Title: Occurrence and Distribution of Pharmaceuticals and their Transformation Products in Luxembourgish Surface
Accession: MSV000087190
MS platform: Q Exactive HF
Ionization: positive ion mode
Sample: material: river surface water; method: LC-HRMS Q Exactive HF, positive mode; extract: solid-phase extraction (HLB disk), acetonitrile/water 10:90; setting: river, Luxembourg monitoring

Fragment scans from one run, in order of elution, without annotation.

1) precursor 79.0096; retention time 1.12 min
61.0109|34
62.0187|9
62.9901|4
63.9979|100

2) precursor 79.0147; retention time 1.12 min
61.0108|35
62.0187|9
62.9901|4
63.9979|100

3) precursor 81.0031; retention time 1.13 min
63.0066|36
64.0144|8
64.9859|4
65.9937|100

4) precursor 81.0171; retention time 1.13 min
63.0066|22
64.0145|5
64.9859|2
65.9937|62
81.0171|100

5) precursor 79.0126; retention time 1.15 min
61.0109|34
62.0187|8
62.9901|3
63.9979|100

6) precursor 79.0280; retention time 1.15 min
61.0109|33
62.0187|8
62.9901|3
63.9979|100

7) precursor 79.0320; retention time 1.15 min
61.0109|34
62.0187|9
62.9901|3
63.9979|100

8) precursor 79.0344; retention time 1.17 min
61.0108|34
62.0187|9
62.9901|4
63.9979|100

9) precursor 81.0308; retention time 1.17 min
63.0066|36
64.0144|8
64.9859|4
65.9937|100

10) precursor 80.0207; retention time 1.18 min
53.0388|1
62.0103|8
62.0142|21
62.9901|1
63.0181|2
63.0220|5
63.9979|36
64.9974|24
65.0011|30
80.0216|38
80.0246|100

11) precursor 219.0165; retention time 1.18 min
61.0109|3
116.9663|3
130.9820|7
144.9977|29
159.0133|100
173.0290|3
176.9698|2
205.0010|3
219.0168|10

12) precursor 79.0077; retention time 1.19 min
61.0108|35
62.0187|8
62.9901|4
63.9979|100

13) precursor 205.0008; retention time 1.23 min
61.0109|16
116.9664|6
130.9820|41
144.9977|61
159.0134|4
162.9540|4
176.9698|14
190.9854|100
205.0011|19

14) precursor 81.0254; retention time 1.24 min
63.0066|36
64.0144|8
64.9859|4
65.9937|100

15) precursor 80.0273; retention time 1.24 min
53.0388|1
62.0103|8
62.0141|22
62.9901|1
63.0181|2
63.0220|5
63.9979|35
64.9974|23
65.0011|30
80.0245|100

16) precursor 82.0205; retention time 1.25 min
62.0143|1
63.0067|1
64.0100|21
64.9859|1
65.0178|4
65.9937|33
66.9971|28
80.0577|1
82.0205|100

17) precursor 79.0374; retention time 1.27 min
61.0108|34
62.0187|9
62.9901|4
63.9979|100

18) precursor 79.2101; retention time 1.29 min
61.0108|34
62.0187|8
62.9901|4
63.9979|100

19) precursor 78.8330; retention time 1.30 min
61.0108|34
62.0186|8
62.9901|3
63.9979|100

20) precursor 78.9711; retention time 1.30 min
61.0108|34
62.0187|8
62.9901|4
63.9979|100

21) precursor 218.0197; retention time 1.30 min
61.0108|4
115.9702|3
129.9858|5
143.0023|2
144.0014|28
155.0704|2
156.0739|9
157.0180|3
158.0171|100
172.0328|3
175.9734|2
218.0204|11

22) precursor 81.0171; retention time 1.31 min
63.0066|21
64.0145|5
64.9859|2
65.9937|60
81.0171|100

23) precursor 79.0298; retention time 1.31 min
61.0108|33
62.0186|8
62.9901|4
63.9979|100

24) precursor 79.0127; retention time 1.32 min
61.0108|34
62.0186|8
62.9901|4
63.9978|100

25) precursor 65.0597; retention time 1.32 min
50.9162|92
51.6850|100
57.8341|100

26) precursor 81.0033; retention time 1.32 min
63.0066|36
64.0144|9
64.9859|4
65.9937|100

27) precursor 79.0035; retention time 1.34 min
61.0108|33
62.0186|8
62.9901|4
63.9979|100

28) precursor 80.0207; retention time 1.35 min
53.0388|1
62.0103|8
62.0141|22
62.9901|1
63.0181|2
63.0220|5
63.9979|35
64.9974|24
65.0011|30
80.0216|37
80.0245|100

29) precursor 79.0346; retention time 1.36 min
61.0108|33
62.0186|8
62.9901|4
63.9978|100

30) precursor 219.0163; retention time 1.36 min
61.0109|3
116.9663|3
130.9820|8
144.9977|29
159.0133|100
173.0290|3
176.9697|3
205.0010|2
219.0167|11

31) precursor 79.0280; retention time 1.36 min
61.0108|34
62.0187|8
62.9901|4
63.9979|100

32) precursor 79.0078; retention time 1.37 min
61.0108|33
62.0186|8
62.9901|4
63.9979|100

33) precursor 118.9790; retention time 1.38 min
56.9425|3
72.9372|4
79.0544|3
90.9478|9
91.0544|100
102.9479|3
104.9635|12
108.9583|3
117.0699|3

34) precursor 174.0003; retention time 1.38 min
116.9663|15
117.9662|6
130.9820|10
131.9534|7
131.9816|8
132.0808|6
144.9976|3
145.9970|9
157.9970|5
159.0133|17
159.9848|11
160.0134|100

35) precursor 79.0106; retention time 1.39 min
61.0108|34
62.0186|8
62.9901|4
63.9978|100

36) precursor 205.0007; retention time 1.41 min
61.0109|16
116.9663|7
130.9820|42
144.9977|62
159.0134|3
162.9541|4
176.9698|13
190.9854|100
205.0011|19

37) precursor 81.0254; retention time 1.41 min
63.0066|36
64.0144|8
64.9859|4
65.9937|100

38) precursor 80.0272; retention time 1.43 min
53.0388|1
62.0103|8
62.0141|22
62.9901|1
63.0181|2
63.0220|5
63.9979|35
64.9974|24
65.0011|30
80.0245|100

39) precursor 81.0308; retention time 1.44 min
63.0066|37
64.0144|8
64.9859|4
65.9937|100

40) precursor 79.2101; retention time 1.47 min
61.0108|34
62.0186|8
62.9901|4
63.9979|100

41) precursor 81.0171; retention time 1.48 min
63.0066|22
64.0145|5
64.9859|2
65.9937|60
81.0171|100

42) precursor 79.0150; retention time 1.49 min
61.0108|34
62.0187|9
62.9901|4
63.9979|100

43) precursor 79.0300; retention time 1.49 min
61.0108|34
62.0187|8
62.9901|4
63.9979|100

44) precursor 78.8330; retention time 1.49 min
61.0109|33
62.0187|8
62.9901|4
63.9979|100

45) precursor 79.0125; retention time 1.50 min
61.0108|34
62.0186|9
62.9901|3
63.9979|100

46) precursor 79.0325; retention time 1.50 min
61.0108|34
62.0186|8
62.9901|3
63.9979|100

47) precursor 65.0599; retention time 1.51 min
58.8289|100
61.2426|96

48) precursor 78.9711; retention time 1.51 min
61.0108|34
62.0186|8
62.9901|4
63.9979|100

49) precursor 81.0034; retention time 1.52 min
63.0066|35
64.0144|9
64.9859|3
65.9937|100

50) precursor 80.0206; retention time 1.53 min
53.0388|1
62.0103|8
62.0141|22
62.9901|1
63.0181|2
63.0220|5
63.9979|36
64.9974|24
65.0012|30
80.0215|37
80.0246|100

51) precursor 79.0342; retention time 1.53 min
61.0108|34
62.0186|9
62.9901|3
63.9978|100

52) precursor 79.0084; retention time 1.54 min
61.0108|33
62.0187|8
62.9901|4
63.9979|100

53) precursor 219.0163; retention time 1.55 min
61.0109|2
116.9663|3
130.9820|8
144.9976|29
159.0133|100
173.0290|3
176.9697|2
187.0280|2
190.9890|3
191.0591|3
205.0011|3
219.0167|11

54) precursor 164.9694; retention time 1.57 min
84.9598|58
86.9928|8
101.0085|15
102.9704|8
105.0034|12
119.0016|13
119.0190|100
132.9028|8
133.0347|5
137.0119|85
137.0294|23
146.9963|37
151.0273|7
155.0224|37

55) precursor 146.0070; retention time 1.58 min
84.9599|3
86.0038|4
86.0968|4
97.9946|2
107.0001|25
116.0054|100
118.0656|3
123.0133|8
125.0107|14

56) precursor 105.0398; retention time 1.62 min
58.9981|5
68.9823|72
70.9979|7
72.9373|2
73.0136|3
77.0085|5
84.9599|3
86.9559|10
86.9641|5
86.9929|100
89.0084|4
91.0242|6
101.0085|2

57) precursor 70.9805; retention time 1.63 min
56.9650|100
70.9806|58

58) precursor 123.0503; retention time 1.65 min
68.9823|21
81.0700|8
84.9599|8
86.9559|22
86.9641|13
86.9929|64
95.0857|3
104.9078|2
105.0035|100
119.0191|4

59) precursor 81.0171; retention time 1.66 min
63.0066|22
64.0145|5
64.9859|2
65.9937|64
81.0171|100

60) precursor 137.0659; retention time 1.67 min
56.9650|8
58.9980|7
61.0109|36
68.9823|8
77.0086|7
86.0038|13
86.9558|8
86.9929|9
95.0090|8
105.0035|11
107.0001|21
116.0055|100
119.0191|32
125.0108|19

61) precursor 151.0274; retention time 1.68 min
61.0109|2
68.9823|13
84.9598|2
86.9559|4
86.9640|3
86.9928|16
91.0241|2
101.0085|29
105.0034|10
119.0190|100
132.9028|3
133.0347|3
137.0120|8
137.0295|15

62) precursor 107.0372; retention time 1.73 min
56.9651|100
60.9579|14
70.9801|62
72.9954|5
75.0113|3
75.9347|3
75.9448|3
88.9527|99
88.9905|46
94.9606|3

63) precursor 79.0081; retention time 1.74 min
61.0108|33
62.0187|9
62.9901|4
63.9979|100

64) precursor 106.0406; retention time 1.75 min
59.9612|3
59.9988|9
69.9831|46
71.9987|4
74.0144|2
77.0086|2
78.0093|14
87.9561|19
87.9937|100
90.0093|4
92.0249|12
96.0199|5
102.0093|2

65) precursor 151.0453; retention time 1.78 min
68.9823|15
84.9599|2
86.9559|4
86.9641|2
86.9929|16
91.0242|2
101.0086|30
105.0035|9
119.0191|100
132.9029|3
133.0347|2
137.0121|6
137.0297|14

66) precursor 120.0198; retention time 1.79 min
69.9831|22
84.9598|3
86.9929|4
87.9561|5
87.9937|46
92.0250|7
102.0092|5
105.0035|9
106.0042|100
110.0356|3
120.0197|38

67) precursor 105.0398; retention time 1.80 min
58.9980|6
68.9823|68
70.9979|7
73.0136|3
77.0085|6
84.9598|2
86.9559|8
86.9641|5
86.9929|100
89.0085|5
91.0242|7

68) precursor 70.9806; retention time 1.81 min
56.9651|100
70.9806|67

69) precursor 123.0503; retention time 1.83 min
67.0543|3
68.9824|10
79.0542|2
81.0700|11
84.9597|6
86.9559|18
86.9641|10
86.9929|39
95.0495|2
95.0857|3
104.9082|3
104.9664|2
105.0035|100
119.0190|4

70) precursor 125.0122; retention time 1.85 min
60.9580|5
62.0157|5
64.9497|6
86.0560|5
88.9528|100
92.9500|14
97.1147|5
106.9635|23
107.0012|22
110.9604|6
111.0235|28
125.0114|6
125.0160|9

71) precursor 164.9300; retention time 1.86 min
62.9820|17
84.9599|2
86.9928|1
101.0085|1
105.0035|1
119.0191|8
121.1053|1
132.9028|1
137.0120|5
137.0296|2
146.9963|1
155.0225|2
164.9285|100

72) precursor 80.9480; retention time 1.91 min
63.0066|36
64.0145|8
64.9859|4
65.9937|100

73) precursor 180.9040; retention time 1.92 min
84.9599|32
102.9705|4
107.0856|1
120.9809|1
121.1014|2
135.0806|1
149.0236|25
162.9739|7
163.0392|11
163.0608|3
166.0780|1
167.0040|1
167.0558|2
180.9042|100

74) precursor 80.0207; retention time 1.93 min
53.0388|1
62.0103|8
62.0142|22
62.9901|1
63.0181|2
63.0220|5
63.9979|36
64.9974|24
65.0012|29
80.0215|37
80.0246|100

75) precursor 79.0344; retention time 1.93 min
61.0108|34
62.0186|8
62.9901|3
63.9979|100

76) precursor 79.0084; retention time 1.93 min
61.0108|34
62.0187|8
62.9901|3
63.9979|100

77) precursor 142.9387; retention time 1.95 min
55.0545|4
59.9096|3
59.9836|3
66.9935|3
124.9377|100
125.0712|8
128.0623|40
142.9389|30

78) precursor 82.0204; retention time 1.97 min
62.0142|1
64.0100|21
64.9859|1
65.0178|4
65.9937|33
66.9971|27
80.0577|1
82.0205|100

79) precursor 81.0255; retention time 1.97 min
63.0066|37
64.0145|9
64.9859|4
65.9937|100

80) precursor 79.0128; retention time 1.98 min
61.0108|34
62.0187|8
62.9901|4
63.9979|100

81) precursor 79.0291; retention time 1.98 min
61.0109|34
62.0187|8
62.9901|4
63.9979|100

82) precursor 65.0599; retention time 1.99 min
56.7707|100

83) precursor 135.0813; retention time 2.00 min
87.0634|18
88.0696|71
89.0759|100
107.0494|2
107.0859|4
135.0813|54

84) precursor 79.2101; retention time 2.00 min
61.0108|34
62.0187|8
62.9901|4
63.9979|100

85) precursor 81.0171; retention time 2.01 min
63.0066|22
64.0145|5
64.9859|2
65.9937|61
81.0171|100

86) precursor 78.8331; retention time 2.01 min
61.0108|35
62.0187|9
62.9901|4
63.9979|100

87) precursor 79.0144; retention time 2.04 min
61.0109|34
62.0187|8
62.9901|3
63.9979|100

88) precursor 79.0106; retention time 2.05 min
61.0109|34
62.0187|9
62.9901|4
63.9979|100

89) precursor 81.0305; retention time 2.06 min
63.0066|36
64.0144|9
64.9859|4
65.9937|100

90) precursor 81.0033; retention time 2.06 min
63.0066|35
64.0145|9
64.9859|4
65.9937|100

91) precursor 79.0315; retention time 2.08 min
61.0109|34
62.0187|9
62.9901|4
63.9979|100
